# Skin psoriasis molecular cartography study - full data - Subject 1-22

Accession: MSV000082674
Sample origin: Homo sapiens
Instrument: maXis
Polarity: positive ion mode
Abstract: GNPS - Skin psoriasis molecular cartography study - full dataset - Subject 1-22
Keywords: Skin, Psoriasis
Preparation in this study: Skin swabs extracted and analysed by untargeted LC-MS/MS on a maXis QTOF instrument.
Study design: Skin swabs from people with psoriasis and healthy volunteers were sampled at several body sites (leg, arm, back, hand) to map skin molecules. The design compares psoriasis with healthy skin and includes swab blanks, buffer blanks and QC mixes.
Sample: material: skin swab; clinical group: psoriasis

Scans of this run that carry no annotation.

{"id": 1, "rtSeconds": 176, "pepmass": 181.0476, "peakList": [[82.0393, 161], [155.0709, 143], [181.0496, 999]]}

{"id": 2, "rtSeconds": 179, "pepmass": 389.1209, "peakList": [[99.0773, 54], [149.0243, 75], [161.0875, 86], [165.1244, 56], [167.0689, 74], [192.0359, 158], [236.0878, 81], [237.0692, 55], [297.0772, 63], [336.0767, 66], [338.9026, 54], [348.1800, 55], [387.1343, 105], [389.1193, 999]]}

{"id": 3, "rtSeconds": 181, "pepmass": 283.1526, "peakList": [[121.0251, 135], [124.0540, 156], [161.0595, 257], [162.9690, 149], [181.0449, 213], [187.1457, 152], [225.0132, 135], [225.1139, 169], [249.1905, 190], [255.0981, 180], [263.1650, 152], [265.0733, 250], [265.1420, 207], [283.1496, 999]]}

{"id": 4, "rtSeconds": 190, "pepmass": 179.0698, "peakList": [[91.0599, 254], [94.0461, 197], [105.0656, 157], [147.0446, 360], [161.0619, 221], [162.0618, 167], [179.0683, 999]]}

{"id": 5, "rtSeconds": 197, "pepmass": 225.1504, "peakList": [[111.0751, 158], [119.0830, 158], [137.1010, 161], [156.0020, 187], [184.9727, 220], [201.9675, 80], [207.1375, 648], [209.0870, 161], [209.1545, 140], [225.1507, 999]]}

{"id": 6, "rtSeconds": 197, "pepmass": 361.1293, "peakList": [[143.1060, 300], [147.0418, 370], [162.0659, 999], [163.0667, 317], [167.0738, 215], [180.0670, 268], [181.1190, 240], [231.0714, 288], [247.1707, 240], [265.1648, 276], [271.0572, 309], [291.1225, 211], [307.2130, 215], [361.1342, 426]]}

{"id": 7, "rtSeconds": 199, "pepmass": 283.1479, "peakList": [[107.0518, 954], [113.0628, 656], [153.0941, 999], [165.1969, 179], [176.0884, 715], [183.0977, 387], [188.1184, 522], [196.9894, 626], [215.0152, 328], [225.0479, 179], [242.0515, 924], [267.0616, 328], [267.1722, 865]]}

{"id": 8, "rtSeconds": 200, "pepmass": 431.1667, "peakList": [[121.0675, 137], [126.1241, 128], [168.0712, 147], [181.9271, 187], [191.1428, 135], [232.0668, 227], [233.0683, 137], [234.0928, 163], [241.1799, 135], [251.1303, 178], [396.2379, 128], [401.1489, 123], [429.1541, 999], [431.1651, 805]]}

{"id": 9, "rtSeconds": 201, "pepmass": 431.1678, "peakList": [[213.0795, 111], [221.1174, 113], [225.1427, 167], [232.0713, 364], [233.0725, 187], [234.0845, 308], [235.0989, 190], [281.1386, 135], [369.2142, 140], [371.1554, 138], [382.1270, 113], [384.1996, 135], [429.1517, 819], [431.1664, 999]]}

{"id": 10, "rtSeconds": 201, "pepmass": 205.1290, "peakList": [[171.0988, 63], [176.0949, 136], [178.1147, 116], [187.0877, 87], [205.1296, 999]]}

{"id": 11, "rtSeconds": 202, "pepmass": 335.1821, "peakList": [[113.0719, 88], [137.0569, 90], [171.0998, 88], [183.1082, 148], [208.0964, 157], [227.1391, 99], [243.0915, 72], [265.0797, 70], [285.0070, 74], [309.0294, 85], [319.2823, 160], [333.1476, 86], [333.1824, 81], [335.1840, 999]]}

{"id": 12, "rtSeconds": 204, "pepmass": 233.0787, "peakList": [[86.0960, 62], [98.0225, 36], [98.9760, 50], [173.1040, 51], [175.1558, 71], [214.9100, 28], [217.0999, 61], [233.0793, 999]]}

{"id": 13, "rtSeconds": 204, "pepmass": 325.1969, "peakList": [[115.0728, 108], [133.0562, 62], [147.0642, 53], [163.0757, 319], [175.0773, 81], [179.1047, 107], [233.0914, 69], [285.2914, 72], [291.1640, 68], [295.1270, 120], [295.1579, 68], [305.0548, 71], [323.1797, 68], [325.1948, 999]]}

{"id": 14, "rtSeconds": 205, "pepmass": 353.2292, "peakList": [[153.0882, 51], [177.0686, 50], [183.1141, 46], [193.0727, 65], [211.1341, 59], [230.1178, 53], [255.0576, 61], [291.1202, 48], [332.1230, 50], [335.2094, 68], [335.2342, 96], [351.1863, 81], [351.2193, 70], [353.2296, 999]]}

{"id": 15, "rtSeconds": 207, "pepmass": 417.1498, "peakList": [[153.0930, 233], [167.0684, 999], [168.0695, 180], [173.0553, 452], [181.0498, 617], [205.0848, 149], [235.1004, 233], [249.0664, 194], [265.0787, 143], [301.0966, 146], [321.0759, 174], [365.2039, 188], [370.1283, 199], [387.1423, 286]]}

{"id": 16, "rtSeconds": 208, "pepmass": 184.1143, "peakList": [[109.1006, 103], [113.9602, 98], [118.0316, 94], [131.9756, 76], [138.0910, 61], [153.0584, 47], [156.1341, 79], [158.0592, 29], [160.9747, 69], [161.0997, 320], [161.9767, 82], [163.1095, 86], [179.1062, 101], [184.1155, 999]]}

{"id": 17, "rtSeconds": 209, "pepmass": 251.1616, "peakList": [[126.0929, 69], [129.0884, 47], [147.0747, 72], [153.0496, 51], [163.1110, 59], [189.0842, 76], [196.0692, 120], [207.1480, 93], [233.1596, 44], [247.0748, 19], [251.1609, 999]]}

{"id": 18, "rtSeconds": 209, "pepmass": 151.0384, "peakList": [[132.0031, 185], [151.0389, 999]]}

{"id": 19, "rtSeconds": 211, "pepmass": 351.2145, "peakList": [[139.0371, 33], [149.0659, 36], [189.0913, 32], [195.0952, 35], [229.0898, 33], [230.9903, 29], [265.1519, 32], [286.0735, 34], [301.1117, 50], [314.1900, 43], [318.1200, 29], [333.2003, 48], [349.1701, 36], [351.2130, 999]]}

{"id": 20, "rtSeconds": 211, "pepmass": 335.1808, "peakList": [[167.0648, 237], [168.0621, 85], [191.1105, 88], [221.0817, 216], [225.0856, 143], [263.0972, 149], [268.0334, 118], [275.0849, 125], [277.2223, 170], [300.1852, 128], [316.1864, 161], [333.1688, 328], [333.2748, 125], [335.1838, 999]]}

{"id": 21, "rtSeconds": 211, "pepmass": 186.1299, "peakList": [[75.0246, 94], [97.9812, 83], [139.1136, 87], [145.1047, 370], [159.0045, 106], [162.0063, 115], [162.0997, 184], [163.1160, 999], [164.1162, 153], [165.1173, 85], [167.1074, 99], [177.0215, 153], [181.1264, 225], [186.1280, 481]]}

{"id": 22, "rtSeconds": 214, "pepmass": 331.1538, "peakList": [[159.0853, 187], [163.0774, 293], [167.1456, 298], [189.0898, 234], [195.0840, 199], [209.1101, 219], [227.1030, 224], [249.0990, 330], [253.0712, 209], [253.1237, 396], [287.1268, 999], [295.1880, 217], [313.1463, 482], [331.1489, 699]]}

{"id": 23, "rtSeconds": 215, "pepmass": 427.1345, "peakList": [[87.0431, 190], [123.0785, 242], [125.0554, 183], [137.0559, 174], [171.0590, 180], [181.0896, 256], [248.0218, 177], [263.1588, 272], [279.1383, 210], [352.2228, 177], [369.1383, 187], [381.0263, 183], [425.2813, 262], [427.1337, 999]]}

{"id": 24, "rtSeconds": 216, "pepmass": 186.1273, "peakList": [[93.0321, 99], [121.0654, 110], [123.1140, 84], [127.0919, 52], [144.9924, 95], [145.0989, 115], [163.1147, 857], [164.1132, 180], [169.0820, 76], [181.1277, 205], [181.9480, 76], [182.0547, 52], [182.1238, 84], [186.1300, 999]]}

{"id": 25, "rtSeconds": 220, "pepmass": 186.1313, "peakList": [[102.0979, 158], [114.9716, 42], [127.0911, 116], [143.9962, 156], [145.1069, 108], [163.1126, 999], [177.0191, 110], [181.1260, 483], [182.1231, 114], [186.1297, 948]]}

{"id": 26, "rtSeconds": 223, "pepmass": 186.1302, "peakList": [[93.0721, 123], [101.9415, 91], [127.0972, 105], [133.0997, 92], [135.0773, 71], [146.9931, 76], [163.1142, 999], [163.2142, 56], [164.1167, 33], [181.1250, 277], [182.1284, 173], [186.1265, 194]]}

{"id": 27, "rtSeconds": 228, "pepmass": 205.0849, "peakList": [[117.0722, 137], [145.0564, 36], [145.8122, 53], [146.0743, 127], [160.0548, 147], [171.0488, 153], [173.0569, 999], [174.0602, 191], [190.0622, 491], [199.0064, 168], [205.0883, 920]]}

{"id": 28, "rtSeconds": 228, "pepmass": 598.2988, "peakList": [[151.0384, 166], [181.0507, 179], [183.0984, 252], [184.0741, 481], [189.0501, 112], [195.0599, 197], [209.0809, 171], [265.1021, 126], [271.0953, 130], [322.1097, 137], [339.1250, 206], [351.1836, 170], [428.1801, 123], [598.2984, 999]]}

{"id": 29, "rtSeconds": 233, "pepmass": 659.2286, "peakList": [[137.0610, 133], [167.0669, 117], [181.0503, 999], [182.0473, 161], [199.0576, 134], [235.0977, 218], [262.0811, 107], [279.0860, 180], [311.0931, 107], [331.1215, 103], [343.1062, 207], [415.1429, 229], [433.1476, 239], [641.2252, 190]]}

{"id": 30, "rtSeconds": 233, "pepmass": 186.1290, "peakList": [[95.0178, 137], [127.0944, 96], [128.9474, 37], [135.0869, 118], [145.1018, 337], [146.1149, 133], [149.9849, 56], [154.0542, 120], [163.1146, 781], [164.1092, 81], [170.0571, 129], [181.1221, 332], [182.1261, 139], [186.1328, 999]]}

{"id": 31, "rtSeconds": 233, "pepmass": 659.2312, "peakList": [[107.0482, 76], [167.0687, 81], [181.0486, 999], [221.0858, 82], [235.0936, 216], [261.0744, 120], [279.0856, 202], [289.0897, 95], [343.1008, 113], [415.1378, 556], [416.1448, 128], [433.1492, 429], [641.2247, 216], [659.2358, 193]]}

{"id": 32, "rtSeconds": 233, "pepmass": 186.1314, "peakList": [[107.0491, 144], [115.0529, 41], [127.0940, 240], [128.0986, 122], [151.1058, 105], [161.0950, 115], [163.1135, 999], [163.2087, 34], [164.1191, 151], [177.0492, 34], [181.1208, 211], [181.9505, 182], [182.1271, 168], [186.1277, 568]]}

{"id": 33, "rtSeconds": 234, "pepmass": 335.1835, "peakList": [[98.0992, 74], [101.0595, 59], [125.0302, 75], [125.0982, 80], [135.0826, 73], [137.0573, 84], [167.0684, 102], [179.0658, 65], [265.0754, 111], [298.2121, 64], [305.1628, 68], [333.1200, 85], [333.1605, 94], [335.1825, 999]]}

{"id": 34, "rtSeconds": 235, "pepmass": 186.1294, "peakList": [[89.0383, 100], [94.0347, 84], [107.0548, 186], [145.1050, 163], [145.9290, 106], [146.1041, 55], [146.9615, 72], [161.1051, 54], [163.1153, 999], [164.1186, 97], [166.1169, 100], [174.9705, 105], [181.1246, 846], [186.1319, 979]]}

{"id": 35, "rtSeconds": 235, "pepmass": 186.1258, "peakList": [[79.0230, 58], [89.0431, 52], [95.0161, 68], [107.0538, 46], [127.0941, 138], [128.0899, 112], [145.1002, 88], [163.1146, 999], [164.1169, 178], [177.0132, 49], [181.0126, 52], [181.1250, 463], [182.1337, 87], [186.1293, 868]]}

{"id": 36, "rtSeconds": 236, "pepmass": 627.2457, "peakList": [[149.0586, 78], [153.0931, 100], [167.0670, 87], [177.0542, 266], [181.0478, 275], [181.0832, 118], [191.0717, 318], [209.0818, 999], [210.0827, 213], [239.1136, 66], [250.0591, 72], [385.1302, 91], [387.1485, 82], [417.1556, 240]]}

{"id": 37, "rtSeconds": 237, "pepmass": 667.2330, "peakList": [[97.0275, 68], [151.0342, 83], [183.1007, 69], [209.0809, 69], [210.0829, 112], [265.0706, 77], [331.1265, 80], [336.1865, 97], [393.9743, 70], [404.1388, 70], [440.0669, 76], [485.0695, 74], [531.1471, 70], [667.2357, 999]]}

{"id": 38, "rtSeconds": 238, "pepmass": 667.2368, "peakList": [[163.0753, 179], [185.0733, 226], [209.0832, 176], [209.1131, 165], [248.0623, 209], [258.0903, 185], [263.1003, 165], [293.1804, 206], [307.1041, 185], [395.2251, 185], [400.0848, 179], [440.1413, 320], [619.1583, 188], [667.2404, 999]]}

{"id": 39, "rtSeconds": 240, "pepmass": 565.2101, "peakList": [[153.0522, 356], [177.1126, 149], [235.0976, 161], [245.0796, 154], [323.0922, 436], [324.0924, 258], [327.1196, 154], [339.1138, 202], [355.1177, 999], [356.1166, 283], [369.1347, 157], [385.1266, 316], [386.1382, 165], [563.3450, 149]]}

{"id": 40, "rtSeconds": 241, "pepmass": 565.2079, "peakList": [[153.0509, 264], [191.0669, 121], [207.0876, 140], [245.0760, 126], [249.0870, 127], [251.1689, 144], [252.0793, 141], [267.0966, 205], [278.0930, 123], [323.0903, 549], [324.0935, 414], [355.1159, 999], [356.1186, 204], [385.1267, 464]]}

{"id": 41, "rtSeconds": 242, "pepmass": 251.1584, "peakList": [[95.0463, 999], [133.1003, 779], [133.9734, 881], [159.1193, 338], [176.1492, 338], [179.0477, 250], [182.1072, 558], [233.1517, 911]]}

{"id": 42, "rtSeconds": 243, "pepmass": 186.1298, "peakList": [[90.0401, 55], [109.0977, 36], [117.0775, 38], [127.0886, 37], [129.0654, 56], [145.1026, 104], [146.1018, 45], [163.1142, 989], [164.1181, 44], [167.1437, 38], [170.0522, 52], [181.1248, 505], [182.1317, 46], [186.1312, 999]]}

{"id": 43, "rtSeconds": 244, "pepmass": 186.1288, "peakList": [[115.0613, 33], [121.0690, 31], [127.0920, 56], [128.0930, 27], [138.1351, 35], [141.0017, 26], [145.1006, 41], [161.0999, 69], [163.1140, 999], [164.1183, 39], [181.1251, 374], [181.9436, 30], [182.1294, 69], [186.1297, 855]]}

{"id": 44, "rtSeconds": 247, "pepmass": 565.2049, "peakList": [[153.0523, 876], [163.0798, 382], [167.0673, 884], [179.0674, 535], [205.0838, 308], [235.0954, 571], [250.0648, 448], [294.0853, 386], [323.0889, 938], [355.1156, 999], [385.1282, 621], [387.1447, 469], [563.3316, 723], [565.2101, 428]]}

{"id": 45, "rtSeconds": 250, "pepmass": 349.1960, "peakList": [[135.0785, 94], [149.0949, 105], [163.0773, 86], [187.1477, 93], [189.1249, 66], [195.1013, 83], [210.9508, 67], [211.1275, 106], [216.9916, 122], [223.1295, 99], [296.2213, 89], [333.2119, 107], [347.1779, 146], [349.1961, 999]]}

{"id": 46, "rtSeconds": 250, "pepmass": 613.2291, "peakList": [[153.0536, 602], [179.0716, 366], [181.0495, 484], [191.0725, 804], [195.0657, 400], [295.0960, 606], [323.0955, 359], [324.0942, 393], [353.0991, 999], [355.1171, 564], [357.1313, 400], [385.1277, 460], [417.1555, 651], [613.2290, 372]]}

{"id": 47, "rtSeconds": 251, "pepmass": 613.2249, "peakList": [[181.0486, 999], [191.0704, 453], [192.0662, 228], [225.0697, 263], [235.0920, 307], [323.0911, 922], [353.0996, 699], [355.1167, 900], [385.1234, 817], [387.1464, 225], [417.1538, 402], [581.2054, 212], [611.2156, 258], [613.2269, 506]]}

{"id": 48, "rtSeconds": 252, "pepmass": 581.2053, "peakList": [[153.0529, 434], [167.0683, 305], [179.0666, 364], [280.0782, 307], [295.0951, 498], [323.0906, 882], [324.0926, 295], [337.2047, 290], [353.1073, 327], [355.1131, 959], [367.1111, 387], [385.1295, 999], [579.3485, 464], [581.2097, 354]]}

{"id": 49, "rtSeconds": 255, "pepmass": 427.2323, "peakList": [[109.1036, 936], [151.0742, 553], [165.0507, 574], [167.0760, 553], [177.0579, 871], [181.0823, 659], [209.0688, 553], [221.0811, 553], [225.0682, 563], [237.9229, 765], [265.0844, 553], [266.1464, 680], [267.1224, 999], [387.1476, 574]]}

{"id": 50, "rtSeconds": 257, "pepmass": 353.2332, "peakList": [[79.0530, 406], [95.0823, 274], [101.0618, 285], [181.1231, 280], [187.1454, 236], [234.0652, 219], [236.0450, 274], [287.1610, 198], [293.1152, 401], [293.1635, 203], [335.2466, 313], [337.1677, 230], [351.1250, 494], [351.2155, 999]]}

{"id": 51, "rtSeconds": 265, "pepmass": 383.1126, "peakList": [[165.1246, 162], [167.1064, 194], [178.0758, 120], [205.0700, 129], [252.0854, 154], [279.0988, 140], [295.0929, 271], [299.1201, 133], [330.2200, 122], [336.1066, 140], [357.1030, 117], [364.3186, 127], [381.1837, 299], [383.1130, 999]]}

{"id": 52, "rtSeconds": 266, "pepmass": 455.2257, "peakList": [[95.0478, 64], [161.0652, 61], [175.0704, 64], [212.0925, 67], [232.0099, 60], [247.0424, 54], [267.1179, 170], [383.1566, 55], [398.1155, 50], [423.0934, 56], [452.2670, 72], [453.1399, 54], [453.2444, 63], [455.2293, 999]]}

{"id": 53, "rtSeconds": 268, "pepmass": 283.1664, "peakList": [[107.0487, 999], [108.0538, 223], [123.1163, 131], [169.0860, 119], [182.0909, 72], [189.1264, 334], [190.1325, 87], [235.0692, 96], [241.1609, 129], [252.1037, 148], [258.0940, 91], [267.1641, 91], [267.7986, 89], [278.1225, 99]]}

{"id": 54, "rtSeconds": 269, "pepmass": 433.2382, "peakList": [[83.0500, 50], [167.0719, 48], [171.1029, 96], [189.1111, 246], [193.1231, 52], [227.1275, 768], [228.1246, 142], [245.1384, 661], [246.1416, 82], [397.2215, 219], [398.2253, 54], [415.2322, 999], [416.2327, 400], [431.2687, 65]]}

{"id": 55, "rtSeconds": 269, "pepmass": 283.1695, "peakList": [[107.0505, 999], [139.0750, 295], [155.1072, 253], [175.1487, 223], [189.1248, 704], [190.1272, 421], [195.1043, 337], [217.8672, 215], [227.1319, 223], [237.1054, 253], [247.1383, 223], [251.1152, 228], [265.1713, 215], [278.9911, 202]]}

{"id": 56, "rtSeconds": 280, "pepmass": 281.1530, "peakList": [[95.0505, 214], [107.0455, 163], [111.0791, 185], [119.0869, 195], [133.0612, 195], [141.0484, 166], [165.0257, 135], [193.0558, 138], [193.1215, 160], [220.0973, 229], [263.2404, 170], [269.0483, 151], [279.1535, 157], [281.1499, 999]]}

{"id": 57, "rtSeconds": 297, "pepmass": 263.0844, "peakList": [[190.9918, 15], [207.0307, 22], [219.0946, 58], [220.0953, 23], [223.0647, 51], [225.0435, 167], [226.0404, 14], [227.0228, 62], [227.1742, 16], [235.0864, 18], [241.0775, 14], [245.1554, 20], [247.2254, 15], [263.0823, 999]]}

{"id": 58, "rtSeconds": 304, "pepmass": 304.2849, "peakList": [[93.0695, 100], [105.0717, 71], [167.1166, 142], [179.1783, 92], [201.1255, 110], [205.1105, 144], [241.2290, 23], [250.2406, 87], [261.0571, 79], [261.1767, 46], [268.2605, 158], [287.2732, 196], [304.2816, 999]]}

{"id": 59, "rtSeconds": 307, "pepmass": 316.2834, "peakList": [[83.0859, 85], [125.1289, 70], [142.9453, 71], [157.0866, 103], [183.1685, 88], [185.1308, 131], [189.1085, 86], [245.2212, 136], [255.1573, 77], [256.1702, 85], [298.2709, 290], [299.2769, 93], [307.1081, 82], [316.2812, 999]]}

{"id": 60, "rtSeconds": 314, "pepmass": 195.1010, "peakList": [[95.0502, 182], [117.0710, 184], [142.9683, 156], [167.0702, 999], [195.0996, 719]]}

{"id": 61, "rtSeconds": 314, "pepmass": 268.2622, "peakList": [[111.0828, 92], [111.1438, 52], [117.9930, 82], [151.0406, 87], [187.1005, 90], [208.1422, 50], [209.0295, 107], [210.0783, 116], [224.0853, 79], [225.0889, 72], [232.2121, 62], [249.1737, 49], [250.2452, 121], [268.2594, 999]]}

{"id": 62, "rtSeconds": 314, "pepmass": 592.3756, "peakList": [[171.1010, 263], [190.1115, 254], [227.1289, 999], [228.1361, 257], [245.1364, 759], [246.1389, 403], [369.2228, 549], [370.2281, 269], [387.2333, 844], [388.2453, 237], [416.2336, 353], [539.3278, 500], [557.3287, 908], [575.3457, 424]]}

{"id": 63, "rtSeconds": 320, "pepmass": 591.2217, "peakList": [[125.0991, 94], [137.0609, 409], [189.0897, 270], [190.0188, 94], [203.1048, 170], [205.0562, 196], [227.1276, 119], [247.0592, 999], [248.0621, 112], [263.1005, 108], [295.1388, 115], [325.1378, 111], [327.1597, 565], [555.3337, 153]]}

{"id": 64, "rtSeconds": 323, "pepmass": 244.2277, "peakList": [[171.1214, 173], [175.0410, 226], [175.1007, 330], [183.1741, 189], [226.2198, 185], [227.1249, 205], [227.1994, 85], [244.2302, 999]]}

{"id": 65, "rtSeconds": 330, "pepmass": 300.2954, "peakList": [[93.0682, 29], [97.0599, 29], [114.0976, 22], [211.2086, 43], [252.2692, 172], [253.2740, 45], [266.2554, 21], [267.1954, 28], [282.2789, 999], [283.2829, 194], [284.2868, 32], [300.2941, 152]]}

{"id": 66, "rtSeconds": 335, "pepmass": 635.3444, "peakList": [[89.0591, 60], [227.1160, 60], [289.0171, 77], [293.0539, 76], [312.1888, 64], [319.2087, 93], [393.2334, 137], [520.2228, 60], [603.3470, 70], [633.3080, 59], [633.3781, 95], [633.4152, 78], [633.4530, 71], [635.3401, 999]]}

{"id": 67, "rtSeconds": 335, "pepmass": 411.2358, "peakList": [[109.1023, 597], [125.0635, 791], [173.0993, 675], [221.1162, 597], [249.1475, 960], [265.0884, 999], [271.0952, 895], [287.2115, 882], [294.3021, 740], [299.2409, 740], [344.0402, 649], [363.2770, 623], [409.1582, 870], [409.2638, 726]]}

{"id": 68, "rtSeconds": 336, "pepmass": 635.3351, "peakList": [[177.1704, 82], [249.1078, 127], [249.1425, 66], [349.1273, 68], [350.2079, 84], [409.2186, 98], [435.1945, 68], [445.2530, 76], [447.2503, 115], [475.2287, 104], [477.2536, 75], [633.3120, 73], [633.3558, 155], [635.3391, 999]]}

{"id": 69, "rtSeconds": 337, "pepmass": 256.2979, "peakList": [[109.1025, 999], [111.1189, 315], [163.1467, 331], [175.0253, 173], [193.1937, 307], [203.1810, 354], [221.1856, 582], [222.1949, 260], [237.2332, 275], [239.1659, 386], [239.2019, 197], [254.0155, 173]]}

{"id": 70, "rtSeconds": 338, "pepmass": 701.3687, "peakList": [[105.0692, 89], [123.1203, 97], [211.1061, 80], [227.1630, 91], [263.2331, 112], [304.3021, 93], [377.2136, 133], [387.2331, 79], [395.1824, 84], [417.2753, 74], [493.2815, 93], [539.3173, 169], [698.4131, 106], [701.3702, 999]]}

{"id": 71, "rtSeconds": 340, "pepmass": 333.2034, "peakList": [[99.0623, 38], [99.1220, 25], [179.1031, 58], [186.0812, 68], [225.0347, 68], [278.2147, 68], [279.2256, 102], [283.0900, 116], [299.2677, 53], [315.1782, 63], [315.1963, 75], [318.3141, 90], [331.1839, 58], [333.2003, 999]]}

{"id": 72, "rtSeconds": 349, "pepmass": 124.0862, "peakList": [[84.9562, 100], [90.9504, 87], [124.0851, 999]]}

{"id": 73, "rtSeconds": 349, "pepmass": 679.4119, "peakList": [[97.1026, 69], [135.0794, 49], [161.0909, 51], [183.1060, 47], [306.1307, 48], [313.1858, 62], [357.2925, 50], [435.2910, 52], [491.3097, 153], [492.3147, 224], [646.3460, 54], [677.3720, 151], [677.4058, 140], [679.4183, 999]]}

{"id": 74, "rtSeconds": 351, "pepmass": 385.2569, "peakList": [[141.0640, 165], [165.1259, 190], [202.1209, 130], [208.0558, 113], [231.0904, 118], [233.1670, 185], [251.1656, 135], [255.0905, 123], [327.0738, 165], [333.1669, 110], [349.2216, 115], [360.2497, 98], [369.2073, 175], [385.2549, 999]]}

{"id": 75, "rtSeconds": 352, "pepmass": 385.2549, "peakList": [[157.0866, 59], [159.0748, 72], [165.1298, 83], [193.0725, 38], [309.1402, 72], [334.2229, 39], [351.2914, 56], [365.2234, 46], [365.2744, 53], [368.1139, 39], [368.3236, 56], [377.1646, 39], [383.2373, 28], [385.2550, 999]]}

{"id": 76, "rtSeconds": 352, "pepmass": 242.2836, "peakList": [[242.2845, 999]]}

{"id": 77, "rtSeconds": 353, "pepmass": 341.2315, "peakList": [[93.0664, 40], [151.1118, 44], [163.0804, 40], [169.1204, 58], [189.1164, 44], [224.0630, 44], [241.0732, 44], [284.1133, 55], [293.1819, 43], [296.2891, 87], [322.1500, 44], [327.0690, 91], [333.0797, 64], [341.2296, 999]]}

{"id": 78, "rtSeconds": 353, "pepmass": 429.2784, "peakList": [[105.0692, 106], [109.0689, 132], [209.1642, 95], [215.0582, 93], [232.1390, 87], [249.2210, 95], [254.2372, 86], [306.0224, 78], [333.1711, 78], [369.1471, 86], [378.7149, 76], [410.3840, 78], [411.2695, 78], [429.2831, 999]]}

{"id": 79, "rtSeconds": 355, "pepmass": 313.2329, "peakList": [[149.1436, 964], [209.1061, 551], [212.0520, 746], [213.1149, 344], [219.2063, 585], [233.1848, 413], [266.2123, 413], [271.1661, 448], [279.2332, 999], [280.7654, 241], [311.1905, 494]]}

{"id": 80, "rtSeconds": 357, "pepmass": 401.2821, "peakList": [[125.0969, 109], [199.1191, 77], [274.1524, 78], [277.1709, 68], [296.2953, 266], [297.1086, 96], [297.2977, 65], [321.1046, 96], [335.1597, 65], [361.2423, 56], [365.2305, 63], [383.2471, 60], [399.1803, 96], [401.2867, 999]]}

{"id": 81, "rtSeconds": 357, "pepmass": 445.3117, "peakList": [[99.0426, 59], [135.0841, 63], [155.1370, 63], [171.0925, 95], [189.0439, 59], [189.1640, 62], [228.1263, 51], [275.1646, 51], [293.2067, 70], [341.6703, 76], [357.1850, 62], [401.2398, 56], [426.3559, 53], [445.3172, 999]]}

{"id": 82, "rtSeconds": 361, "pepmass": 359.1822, "peakList": [[148.9866, 999], [149.9895, 117], [166.9921, 85], [167.1033, 104], [175.0731, 99], [180.1457, 112], [237.2200, 96], [261.0683, 170], [324.2917, 115], [339.2511, 184], [341.1382, 125], [342.2962, 96], [357.1378, 130], [357.2239, 157]]}

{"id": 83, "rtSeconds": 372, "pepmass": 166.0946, "peakList": [[84.9620, 280], [101.1349, 34], [123.0787, 69], [125.0810, 292], [125.9817, 101], [149.0208, 105], [162.0077, 151], [166.0978, 999]]}

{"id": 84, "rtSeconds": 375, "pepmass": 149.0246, "peakList": [[121.0345, 124], [149.0219, 999]]}

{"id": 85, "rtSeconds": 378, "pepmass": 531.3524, "peakList": [[171.1000, 62], [227.1284, 83], [251.0246, 58], [263.1601, 55], [320.1998, 53], [343.2646, 98], [369.2241, 57], [415.2788, 85], [425.1856, 55], [471.2812, 54], [513.3116, 69], [513.3470, 71], [529.3481, 205], [531.3480, 999]]}

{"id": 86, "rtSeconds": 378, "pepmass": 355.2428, "peakList": [[97.0474, 73], [131.0846, 54], [137.1291, 61], [153.0954, 50], [163.1083, 49], [177.1288, 49], [248.0341, 64], [319.2155, 57], [331.3026, 192], [332.3061, 102], [349.3199, 84], [350.3104, 62], [353.3441, 70], [355.2416, 999]]}

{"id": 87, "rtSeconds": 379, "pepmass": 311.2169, "peakList": [[83.0827, 156], [93.0676, 108], [143.1039, 103], [149.0958, 85], [157.0884, 96], [191.0953, 126], [237.2228, 106], [243.1432, 152], [251.1305, 122], [251.2435, 131], [265.1530, 62], [291.2023, 117], [305.1227, 69], [311.2166, 999]]}

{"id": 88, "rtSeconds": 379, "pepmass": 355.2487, "peakList": [[99.0663, 97], [101.0451, 121], [115.0550, 106], [221.1412, 106], [237.2148, 83], [245.1124, 155], [252.9993, 110], [313.2917, 95], [325.3259, 85], [331.3058, 499], [335.2899, 101], [349.3106, 157], [353.2639, 126], [355.2463, 999]]}

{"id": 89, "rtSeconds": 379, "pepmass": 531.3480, "peakList": [[125.0989, 66], [141.0870, 62], [143.1056, 66], [171.0986, 172], [369.2255, 80], [371.2391, 120], [372.2458, 64], [387.2361, 189], [388.2405, 76], [415.2824, 82], [493.7368, 61], [513.3310, 226], [529.3502, 166], [531.3497, 999]]}

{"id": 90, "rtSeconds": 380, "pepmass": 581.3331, "peakList": [[103.0758, 62], [107.0869, 46], [134.1176, 38], [177.1123, 61], [184.0742, 36], [227.1583, 33], [257.1654, 37], [301.1460, 38], [371.2424, 61], [372.2342, 34], [393.2300, 72], [579.3117, 111], [579.3662, 73], [581.3292, 999]]}

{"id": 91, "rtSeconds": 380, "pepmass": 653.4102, "peakList": [[133.0859, 67], [161.0969, 85], [166.0682, 67], [184.0739, 999], [185.0818, 161], [223.1410, 65], [332.2111, 87], [360.0679, 103], [409.2022, 67], [425.2944, 84], [467.3004, 77], [617.4430, 80], [635.3957, 67], [653.4067, 735]]}
